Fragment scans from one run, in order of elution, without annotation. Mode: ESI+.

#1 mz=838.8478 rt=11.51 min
# s, 30-100%
226.955 294.943 362.932 430.919 431.921
# m, 10-30%
158.964 200.954 236.099 244.101 295.951 296.948 349.207 364.930 432.913 498.902 499.949 566.895 600.496 610.860 647.467 702.886 789.288

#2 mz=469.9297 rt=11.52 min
# s, 30-100%
129.990 130.994 147.014 158.967 197.975 200.961 221.969 226.956 244.969 254.070 265.122 312.901 327.228 337.163 368.271 368.359 467.269 467.536
# m, 10-30%
202.009 209.079 283.328 397.262

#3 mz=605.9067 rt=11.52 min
# s, 30-100%
129.990 200.953 226.952 265.966 336.932
# m, 10-30%
158.964 179.107 197.081 239.096 270.146 310.993 331.185 344.870 366.905 401.263 403.178 444.893 489.837 510.798 556.838 572.429 603.457

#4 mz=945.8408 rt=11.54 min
# s, 30-100%
158.965 200.954 226.957 227.962 320.869 336.929 380.024 401.950 404.945 420.896 469.933 472.918 500.924 540.890 581.056 656.803 674.264 718.863 719.856 731.818 765.104 813.371

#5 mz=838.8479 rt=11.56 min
# s, 30-100%
226.954 362.932 430.919 498.910
# m, 10-30%
158.968 294.943 304.992 364.933 431.922 566.894
# w, 0-10%
150.131 175.032 175.949 227.959 270.984 432.926 432.971 456.844 624.884 635.295 728.814 777.840

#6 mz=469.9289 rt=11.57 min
# s, 30-100%
129.991 158.970 200.954 226.952 265.964
# m, 10-30%
130.064 180.963 197.979 201.173 201.958 249.155 251.125 369.192 449.266 467.333 467.531 468.302

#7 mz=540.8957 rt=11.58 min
# s, 30-100%
135.005 200.955
# m, 10-30%
129.987 132.983 150.133 158.962 189.013 197.979 226.951 242.933 251.172 270.951 337.931 361.198 378.868 401.187 470.838 478.299 525.306 538.359 538.599 539.354

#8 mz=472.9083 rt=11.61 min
# s, 30-100%
90.981 129.989 130.996 131.994 132.989 133.990 135.003 158.969 172.121 174.953 200.958 201.956 209.082 227.965 237.115 335.145 348.913 353.958 403.242 471.062 471.227 471.333

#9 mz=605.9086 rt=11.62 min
# s, 30-100%
200.953 265.966
# m, 10-30%
91.982 129.989 163.074 216.924 226.954 227.955 249.180 250.180 252.912 279.153 323.197 336.934 337.931 339.150 354.932 361.179 444.889 488.868 489.823 573.353

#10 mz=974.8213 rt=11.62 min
# s, 30-100%
226.953 362.933 430.918 498.907 566.895 634.886
# m, 10-30%
129.009 304.972 313.180 425.095 428.821 430.996 431.918 489.313 519.879 527.000 635.885 685.436 702.873 715.329 734.803 865.777

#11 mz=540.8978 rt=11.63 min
# s, 30-100%
129.990 135.003 158.965 200.957
# m, 10-30%
139.001 197.975 198.969 201.961 202.995 226.960 242.992 267.116 270.985 282.281 286.304 315.243 336.922 370.892 507.251 507.331 520.600 538.830

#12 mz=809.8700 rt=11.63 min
# s, 30-100%
150.128
# m, 10-30%
151.129 158.965 226.955 265.967 336.937 404.918 430.920 542.931 556.863 654.810
# w, 0-10%
121.107 159.965 179.099 200.960 227.962 249.117 289.207 364.933 516.893 608.879 653.894

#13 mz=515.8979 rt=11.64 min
# s, 30-100%
107.964 129.009 158.965 172.064 176.999 199.045 200.967 209.079 226.954 243.958 259.129 265.973 299.057 331.892 352.858 381.303 513.349 513.401 513.563
# m, 10-30%
227.956 251.128 332.894

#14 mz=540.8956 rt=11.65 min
# s, 30-100%
158.962 200.953
# m, 10-30%
135.004 156.140 159.013 174.955 197.976 226.954 239.974 251.131 257.271 260.926 265.968 266.982 268.314 283.318 301.209 309.293 368.917 415.292 456.823 538.608

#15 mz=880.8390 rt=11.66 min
# s, 30-100%
129.989 217.105 226.954 270.984 362.928 430.917 437.932 469.927 472.922 537.915 605.902 608.879 608.914 609.883 673.896 702.875 741.891 745.594 757.778 770.850 809.885 837.736

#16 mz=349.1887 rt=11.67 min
# s, 30-100%
349.187
# m, 10-30%
172.119 240.267 283.087 305.222 337.159 347.246 347.332
# w, 0-10%
244.085 250.825

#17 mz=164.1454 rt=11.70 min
# s, 30-100%
134.098 135.105 149.123
# m, 10-30%
94.065 108.086 120.086 121.091 122.095 135.129 137.109 138.129 148.112 150.123 162.132 164.146
# w, 0-10%
135.006 136.112 137.093 137.956 146.100 147.095

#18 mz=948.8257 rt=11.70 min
# s, 30-100%
200.952 226.953 265.967 271.977 362.932 401.941 430.925 472.917 605.951 608.887 676.919
# m, 10-30%
136.002 158.965 187.002 284.207 285.116 296.999 474.955 498.923 540.891 540.930 838.862

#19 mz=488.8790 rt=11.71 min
# s, 30-100%
129.988 150.133 158.967 162.941 197.078 201.052 216.936 222.916 226.952 230.932 242.986 244.160 249.161 262.920 309.153 345.284 424.173 427.355 456.278 459.391 487.285 487.363

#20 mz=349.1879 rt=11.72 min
# s, 30-100%
347.187 349.185
# m, 10-30%
211.099 347.257

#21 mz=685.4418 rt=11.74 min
# s, 30-100%
158.965 226.956 327.145 430.920 685.440
# m, 10-30%
150.065 189.048 216.924 227.959 258.911 341.018 366.912 404.923 413.943 420.892 434.897 559.909 574.841 600.891 617.494 619.523 683.338

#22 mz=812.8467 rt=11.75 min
# s, 30-100%
150.130
# m, 10-30%
151.127 226.953 472.909 474.936 498.899 540.887
# w, 0-10%
129.992 146.148 158.967 200.955 213.055 227.949 304.982 408.503 430.922 469.923 542.884 542.987 608.875 783.244 809.530

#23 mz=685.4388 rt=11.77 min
# s, 30-100%
158.965 226.951 685.443
# m, 10-30%
120.988 123.048 150.127 197.979 213.125 218.919 234.124 254.946 265.966 275.250 323.162 336.925 354.894 461.894 560.978 619.526 639.782 683.429 683.478

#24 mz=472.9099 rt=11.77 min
# s, 30-100%
90.975 129.991 132.983 135.004 158.966 197.971 198.997 200.955 226.954 243.110 270.990 470.397
# m, 10-30%
135.062 240.149 240.921 273.934 283.898 334.865 390.862 431.128 470.277 471.334

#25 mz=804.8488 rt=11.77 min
# s, 30-100%
226.953 362.925
# m, 10-30%
265.965 276.162 287.086 320.969 326.893 362.258 362.967 364.922 371.161 394.894 413.263 420.884 430.918 462.857 556.857 578.827 583.904 634.875 734.765 758.485

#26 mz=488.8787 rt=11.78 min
# s, 30-100%
129.992 140.959 158.968 200.954 216.924 449.350 486.376
# m, 10-30%
148.987 151.130 162.952 217.100 226.954 249.941 263.175 308.915 319.231 330.889 367.176 390.894 421.251 487.277 487.369

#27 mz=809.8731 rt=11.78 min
# s, 30-100%
150.128 226.953
# m, 10-30%
158.967 200.950 265.966 317.942 336.933 401.946 404.922 430.920 469.922 472.907 611.819
# w, 0-10%
134.099 151.134 362.937 395.151 515.929 574.831 577.927 602.937 742.538

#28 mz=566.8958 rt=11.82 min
# s, 30-100%
158.965 226.954
# m, 10-30%
227.958
# w, 0-10%
147.042 228.960 294.941 329.247 362.941 383.188 411.239 510.573 532.827 564.614

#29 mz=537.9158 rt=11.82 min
# s, 30-100%
129.986 158.968 197.978 200.954 226.956
# m, 10-30%
132.988 135.008 137.109 150.128 207.104 221.977 227.953 232.092 251.147 254.244 254.282 255.293 257.274 265.964 282.318 479.166 535.228

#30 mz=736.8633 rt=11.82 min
# s, 30-100%
150.141 158.965 226.952 244.938 265.959 270.974 294.942 362.938 397.115 430.915 463.962 466.860 530.851 598.893 643.311
# m, 10-30%
165.103 431.913 434.901 472.922 493.146 498.966 574.846

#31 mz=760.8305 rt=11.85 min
# s, 30-100%
200.957 216.928 226.954 284.909 420.895 472.913
# m, 10-30%
90.977 129.992 158.966 218.919 276.936 294.946 351.084 352.906 412.846 415.873 425.054 430.930 488.877 542.926 647.553 728.521

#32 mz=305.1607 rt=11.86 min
# s, 30-100%
91.057 212.241 305.163

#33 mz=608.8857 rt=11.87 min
# s, 30-100%
200.955
# m, 10-30%
129.988 135.007 140.139 158.967 162.061 197.977 202.958 202.989 226.954 247.925 251.172 265.968 271.974 335.232 339.139 365.135 475.448 606.348
# w, 0-10%
251.122 256.037 270.983

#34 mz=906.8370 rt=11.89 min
# s, 30-100%
226.955 362.930 430.917 498.905 566.903
# m, 10-30%
80.931 90.977 158.969 241.063 247.759 294.935 294.962 363.933 430.797 431.921 499.909 634.890 796.815
# w, 0-10%
293.170 404.924 658.625 702.856

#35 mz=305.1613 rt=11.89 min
# s, 30-100%
91.056 134.101 183.119 197.109 212.242 224.109 262.149 275.153 289.163 303.160 305.164
# w, 0-10%
271.767

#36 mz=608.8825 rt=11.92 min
# s, 30-100%
158.965 200.954 226.954
# m, 10-30%
129.990 130.992 158.150 201.015 201.955 227.965 265.963 266.995 270.982 271.876 336.940 344.168 395.174 472.896 528.838 534.805 605.420 606.394
# w, 0-10%
429.873

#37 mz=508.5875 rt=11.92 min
# s, 30-100%
508.588
# m, 10-30%
158.965 197.985 226.955 247.054 270.316 373.876
# w, 0-10%
162.944 200.961 205.005 230.929 240.199 243.287 278.282 284.297 304.982 377.274 443.187 464.250 466.181 505.330 506.149

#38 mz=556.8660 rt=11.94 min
# s, 30-100%
158.965 200.953 226.953 554.361
# m, 10-30%
140.958 143.116 164.944 197.985 218.922 232.261 254.296 268.304 269.989 284.039 291.163 298.927 385.912 407.301 434.897 502.221 524.864 554.455

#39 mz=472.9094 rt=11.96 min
# s, 30-100%
200.955
# m, 10-30%
132.995 158.966 198.983 226.954 265.978 266.964 471.231 471.351
# w, 0-10%
107.966 129.989 135.004 150.132 173.123 174.953 202.952 265.956 308.160 336.191 339.154 357.200 431.322

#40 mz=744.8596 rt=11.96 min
# s, 30-100%
158.966 192.073 226.957 265.956 266.966 336.928 404.924 469.931 470.925 472.912 540.890 582.899
# m, 10-30%
294.945 362.933 400.263 401.785 401.941 406.944 413.174 498.908 611.918 628.781

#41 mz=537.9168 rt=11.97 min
# s, 30-100%
129.988 158.963 197.980 200.955 226.955 311.326
# m, 10-30%
160.971 198.960 229.106 238.985 255.932 265.969 266.966 282.276 282.334 285.298 299.309 305.250 309.114 330.889 482.552 493.570

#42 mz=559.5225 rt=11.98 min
# s, 30-100%
559.520
# m, 10-30%
158.967 216.925 226.956 298.923 422.862 434.897
# w, 0-10%
103.014 163.038 214.079 218.924 265.965 269.953 273.183 284.908 330.885 336.148 407.205 519.230 530.845 553.438 557.431

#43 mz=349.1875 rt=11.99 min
# s, 30-100%
349.186
# m, 10-30%
104.012 171.037 231.068 291.167 330.313 347.194
# w, 0-10%
170.054

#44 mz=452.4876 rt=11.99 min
# s, 30-100%
452.488
# m, 10-30%
256.263
# w, 0-10%
123.042 142.964 150.973 187.048 194.053 200.203 201.221 207.064 219.049 223.106 226.945 228.229 230.071 230.926 265.103 265.129 301.157 307.116 372.173 413.263

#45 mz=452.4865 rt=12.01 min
# s, 30-100%
452.488
# m, 10-30%
200.206 272.079 292.176 368.397
# w, 0-10%
140.962 187.032 189.141 202.202 228.233 237.149 256.267 271.118 298.043 298.916 331.167 371.172 385.244 388.803 413.273 444.881

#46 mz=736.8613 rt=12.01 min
# s, 30-100%
158.963 216.924 226.953 430.928
# m, 10-30%
150.126 197.982 242.924 266.979 270.978 311.924 327.959 336.936 362.931 363.949 413.259 431.922 531.083 599.852 648.318 692.829 710.457 733.557

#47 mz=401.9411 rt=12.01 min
# s, 30-100%
120.053 129.990 197.977
# m, 10-30%
136.114 158.970 163.074 165.052 172.140 200.950 263.101 265.881 283.268 295.195 399.304 400.286
# w, 0-10%
130.066 131.001

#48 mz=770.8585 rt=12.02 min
# s, 30-100%
226.954 294.944 362.929 430.920
# m, 10-30%
498.908
# w, 0-10%
101.096 129.985 158.970 227.962 228.961 265.966 274.794 301.219 323.924 364.929 391.185 413.279 457.435 566.869 570.887 659.857 667.162

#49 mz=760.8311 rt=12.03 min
# s, 30-100%
158.968 216.922 226.956 294.944 352.901 354.905 362.934
# m, 10-30%
140.962 187.138 200.952 266.985 297.205 353.916 398.842 422.887 424.935 468.901 472.898 488.895 502.903 556.866 659.555

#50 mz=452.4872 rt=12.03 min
# s, 30-100%
452.487
# m, 10-30%
90.983 129.989 135.004 158.965 205.156 221.083 226.955 226.967 242.295 270.316 284.297 318.996 319.220 333.210 368.378 373.272 385.178 393.215 393.242 410.275
# w, 0-10%
386.198

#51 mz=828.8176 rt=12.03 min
# s, 30-100%
226.955 362.933 430.924
# m, 10-30%
158.962 237.109 350.946 371.230 422.883 432.083 448.949 488.864 489.088 498.943 554.933 559.519 608.882 624.829 626.861 688.508 735.321 767.594 774.868

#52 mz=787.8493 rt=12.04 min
# s, 30-100%
122.091 200.952 226.954 430.920 447.907 514.915 624.856
# m, 10-30%
184.077 242.931 243.947 305.131 309.993 310.925 353.909 363.957 374.931 379.923 382.308 502.890 584.948 726.835 752.015

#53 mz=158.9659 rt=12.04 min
# s, 30-100%
131.069 132.067 134.099 145.077 146.085
# m, 10-30%
133.071

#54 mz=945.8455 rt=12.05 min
# s, 30-100%
158.966 192.079 200.964 226.956 227.062 228.955 294.938 309.993 362.909 362.937 363.923 404.917 430.918 469.931 472.905 537.924 540.887 605.902 608.880 634.924 724.814 771.243

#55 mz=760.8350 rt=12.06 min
# s, 30-100%
158.964 200.952 226.953 239.958 309.202 352.908 362.929 404.919 488.305 746.768
# m, 10-30%
129.987 130.996 197.979 227.233 265.968 294.942 337.942 338.967 339.066 492.836 658.574 706.849

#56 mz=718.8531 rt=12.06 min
# s, 30-100%
135.001 158.965 226.954 242.925 265.965 270.976 294.956 313.944 362.940 375.949 378.902 379.921 447.906 448.886 466.869 469.884 472.900 520.124 579.910 580.341 624.869 715.500

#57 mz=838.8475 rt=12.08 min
# s, 30-100%
226.954 294.942 362.930 430.920 498.908 566.896
# m, 10-30%
158.968 174.940 197.973 200.961 216.936 228.955 320.171 363.934 431.920 500.943 576.675 634.884 668.802 753.047
# w, 0-10%
488.881 648.571

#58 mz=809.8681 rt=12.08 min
# s, 30-100%
150.130 226.956 265.967 336.925 362.933
# m, 10-30%
135.105 184.070 310.930 338.326 367.062 401.941 404.922 453.150 454.868 459.361 469.927 471.927 540.904 629.849 635.897 738.860
# w, 0-10%
804.823

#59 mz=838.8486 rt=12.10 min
# s, 30-100%
226.953 362.929 430.920
# m, 10-30%
158.967 270.979 294.941 363.922 431.922 498.906 566.900 716.298
# w, 0-10%
70.891 227.960 235.130 242.927 432.917 496.054 498.983 499.915 513.956 600.857 707.844

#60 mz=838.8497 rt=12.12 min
# s, 30-100%
226.954 362.930 430.919 498.907
# m, 10-30%
158.966 200.953 294.941
# w, 0-10%
129.987 135.008 178.163 348.189 363.080 381.138 432.913 435.997 451.880 530.872 566.892 634.892 639.868 741.329 801.761

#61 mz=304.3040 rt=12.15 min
# s, 30-100%
91.057 212.242 213.244 263.130 276.162 289.167
# m, 10-30%
169.002 172.108 221.015

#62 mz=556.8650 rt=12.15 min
# s, 30-100%
158.967 200.953 216.927 226.954 409.263
# m, 10-30%
128.954 132.995 147.004 161.021 175.036 218.919 230.923 231.934 270.935 280.911 298.927 312.880 354.074 362.868 434.905 554.372 554.881

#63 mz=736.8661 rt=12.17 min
# s, 30-100%
226.954 430.922
# m, 10-30%
128.952 130.992 158.966 242.927 265.964 315.950 362.928 382.320 393.909 431.907 445.044 465.215 472.995 496.856 498.911 530.875 566.897 600.256 609.891 702.863
